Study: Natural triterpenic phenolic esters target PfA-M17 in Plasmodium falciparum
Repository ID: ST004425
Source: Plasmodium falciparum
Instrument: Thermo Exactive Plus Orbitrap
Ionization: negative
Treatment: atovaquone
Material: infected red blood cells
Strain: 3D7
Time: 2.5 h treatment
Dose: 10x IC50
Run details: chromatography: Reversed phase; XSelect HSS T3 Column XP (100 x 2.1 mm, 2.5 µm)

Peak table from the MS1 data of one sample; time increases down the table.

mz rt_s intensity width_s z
442.919 913 6.8e5 7 -
203.092 914 8.4e5 8 1
143.071 914 4.0e6 2 -
185.081 914 1.7e6 2 -
286.933 915 2.4e6 9 1
302.233 915 1.0e6 7 1
264.982 915 9.0e5 2 -
200.128 915 8.9e5 7 -
191.019 915 3.0e6 9 -
191.092 916 2.8e6 23 -
256.227 916 7.9e5 10 -
287.197 916 7.7e5 9 1
155.071 917 2.9e6 20 -
159.066 917 2.6e6 7 -
173.008 917 1.0e6 16 1
162.982 917 9.0e5 5 -
250.121 917 5.2e5 10 -
388.943 917 3.9e6 5 1
141.092 917 8.8e5 17 1
543.964 917 5.4e5 4 -
260.487 918 2.0e6 5 -
172.097 918 1.4e6 8 1
697.945 918 7.2e5 5 1
418.954 918 6.1e5 5 -
284.222 919 4.0e6 6 1
240.976 919 3.5e6 5 1
400.943 919 2.7e6 5 1
246.940 919 2.5e6 2 -
658.923 919 1.5e6 4 1
142.123 919 1.2e6 11 1
300.217 919 1.1e6 6 1
504.942 919 1.0e6 3 -
199.968 919 9.5e5 5 -
371.537 919 2.0e6 5 2
744.081 919 1.8e6 5 1
723.190 919 9.1e5 8 1
298.238 919 5.6e5 7 1
244.154 921 4.1e6 5 1
274.165 922 3.2e6 10 1
681.950 922 2.2e6 5 1
